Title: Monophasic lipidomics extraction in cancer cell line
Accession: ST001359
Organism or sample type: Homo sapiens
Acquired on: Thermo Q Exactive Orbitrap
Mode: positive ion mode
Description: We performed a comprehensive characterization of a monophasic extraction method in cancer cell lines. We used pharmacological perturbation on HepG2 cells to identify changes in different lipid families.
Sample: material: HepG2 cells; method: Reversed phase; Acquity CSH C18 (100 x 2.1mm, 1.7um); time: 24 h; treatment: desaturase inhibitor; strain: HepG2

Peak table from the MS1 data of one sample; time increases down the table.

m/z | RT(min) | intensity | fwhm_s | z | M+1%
953.424 | 10.55 | 2.9e5 | 6 | 1 | 42
669.687 | 10.55 | 2.2e5 | 4 | 1 | 58
552.573 | 10.56 | 2.2e6 | 4 | 1 | 38
883.446 | 10.56 | 5.5e5 | 6 | 1 | 52
1024.728 | 10.56 | 3.7e5 | 4 | 1 | 63
1026.194 | 10.56 | 3.2e5 | 4 | 1 | 80
653.693 | 10.56 | 2.6e5 | 5 | 1 | 49
722.667 | 10.57 | 3.0e5 | 6 | 1 | 56
798.682 | 10.58 | 2.4e5 | 6 | 1 | 65
958.720 | 10.59 | 2.3e5 | 4 | 1 | 72
976.731 | 10.61 | 2.5e6 | 4 | 1 | 59
998.712 | 10.61 | 1.7e6 | 4 | 1 | 61
772.668 | 10.61 | 5.1e5 | 4 | 1 | 45
1118.672 | 10.61 | 4.3e5 | 4 | 1 | 58
652.626 | 10.61 | 3.7e5 | 4 | - | -
874.670 | 10.61 | 2.2e5 | 5 | 1 | 53
634.615 | 10.62 | 5.6e5 | 6 | 1 | 42
748.586 | 10.63 | 1.3e6 | 5 | 1 | 46
804.649 | 10.63 | 7.6e5 | 7 | 1 | 55
849.684 | 10.63 | 4.0e5 | 5 | - | -
770.569 | 10.63 | 4.0e5 | 5 | 1 | 39
947.660 | 10.63 | 2.9e5 | 5 | 1 | 65
626.609 | 10.63 | 2.6e5 | 5 | 1 | 43
774.602 | 10.64 | 4.5e6 | 7 | 1 | 50
602.588 | 10.64 | 3.0e6 | 5 | 1 | 43
707.703 | 10.64 | 2.5e6 | 5 | 1 | 52
796.584 | 10.64 | 1.1e6 | 6 | 1 | 45
721.719 | 10.64 | 9.8e5 | 5 | 1 | 47
974.752 | 10.64 | 7.9e5 | 5 | 1 | 62
642.580 | 10.64 | 7.2e5 | 5 | 1 | 48
960.735 | 10.64 | 5.5e5 | 5 | - | -
996.734 | 10.64 | 4.8e5 | 5 | 1 | 63
916.543 | 10.64 | 4.5e5 | 6 | 1 | 48
982.717 | 10.64 | 3.2e5 | 5 | 1 | 51
665.693 | 10.66 | 7.2e5 | 5 | 1 | 53
341.305 | 10.66 | 6.1e5 | 5 | 1 | 25
824.653 | 10.66 | 5.4e5 | 5 | 1 | 52
628.553 | 10.66 | 3.9e5 | 9 | - | -
679.708 | 10.66 | 2.8e5 | 5 | 1 | 47
698.630 | 10.66 | 2.5e5 | 7 | 1 | 47
695.703 | 10.67 | 4.9e6 | 5 | 1 | 47
616.565 | 10.67 | 4.0e6 | 5 | 1 | 41
970.717 | 10.67 | 1.9e6 | 5 | 1 | 59
792.669 | 10.67 | 1.6e6 | 4 | 1 | 53
800.618 | 10.67 | 1.0e6 | 7 | - | -
667.672 | 10.67 | 8.1e5 | 4 | 1 | 40
1188.159 | 10.67 | 7.9e5 | 4 | 1 | 96
1090.676 | 10.67 | 4.9e5 | 4 | 1 | 49
952.623 | 10.67 | 3.5e5 | 5 | 1 | 59
711.698 | 10.67 | 3.4e5 | 5 | 1 | 55
558.561 | 10.67 | 3.0e5 | 5 | 1 | 32
736.523 | 10.67 | 2.3e5 | 5 | 1 | 44
650.608 | 10.67 | 2.3e5 | 5 | - | -
832.664 | 10.68 | 4.4e6 | 5 | 1 | 56
948.735 | 10.68 | 3.9e6 | 5 | 1 | 59
638.618 | 10.68 | 1.8e6 | 5 | 1 | 43
837.682 | 10.68 | 1.8e6 | 5 | 1 | 56
935.660 | 10.68 | 9.9e5 | 5 | 1 | 54
850.632 | 10.68 | 9.0e5 | 6 | 1 | 57
652.636 | 10.68 | 7.2e5 | 4 | 1 | 37
698.256 | 10.68 | 6.8e5 | 5 | 1 | 66
707.642 | 10.68 | 5.0e5 | 5 | - | -
957.641 | 10.68 | 3.7e5 | 5 | 1 | 52
823.666 | 10.68 | 3.4e5 | 6 | - | -
1055.619 | 10.68 | 3.2e5 | 5 | 1 | 51
1153.595 | 10.68 | 3.1e5 | 5 | 1 | 61
897.787 | 10.68 | 2.9e5 | 5 | 1 | 63
725.712 | 10.68 | 2.8e5 | 5 | 1 | 56
653.658 | 10.68 | 2.7e5 | 5 | 1 | 61
804.694 | 10.68 | 2.7e5 | 6 | - | -
1175.577 | 10.68 | 2.6e5 | 5 | 1 | 56
848.634 | 10.68 | 2.4e5 | 3 | - | -
1008.758 | 10.68 | 2.4e5 | 4 | - | -
782.607 | 10.68 | 2.2e5 | 5 | 1 | 54
600.557 | 10.70 | 1.8e6 | 6 | 1 | 41
605.512 | 10.70 | 9.1e5 | 7 | 1 | 39
565.520 | 10.70 | 7.1e5 | 6 | 1 | 37
650.573 | 10.70 | 4.6e5 | 5 | 1 | 36
629.553 | 10.70 | 3.0e5 | 10 | 1 | 42
482.406 | 10.70 | 2.8e5 | 194 | - | -
1056.277 | 10.70 | 2.7e5 | 3 | 1 | 103
664.588 | 10.71 | 2.1e6 | 9 | 1 | 52
926.608 | 10.72 | 1.4e6 | 5 | 1 | 54
871.772 | 10.72 | 1.4e6 | 5 | 1 | 56
822.624 | 10.72 | 1.0e6 | 5 | 1 | 50
604.601 | 10.72 | 9.8e5 | 7 | 1 | 44
909.644 | 10.72 | 9.0e5 | 5 | 1 | 48
885.787 | 10.72 | 6.4e5 | 5 | 1 | 60
1046.567 | 10.72 | 4.3e5 | 5 | 1 | 49
623.617 | 10.72 | 3.9e5 | 4 | - | -
1018.568 | 10.72 | 3.8e5 | 5 | 1 | 46
1144.545 | 10.72 | 3.3e5 | 5 | 1 | 47
931.626 | 10.72 | 2.9e5 | 6 | 1 | 59
843.742 | 10.72 | 2.7e5 | 4 | 1 | 62
1149.561 | 10.72 | 2.4e5 | 6 | 1 | 48
1138.528 | 10.72 | 2.3e5 | 5 | 1 | 46
733.719 | 10.73 | 4.1e6 | 5 | 1 | 53
824.617 | 10.73 | 3.1e6 | 5 | 1 | 50
668.596 | 10.73 | 1.1e6 | 5 | 1 | 44
690.652 | 10.73 | 6.6e5 | 4 | 1 | 42
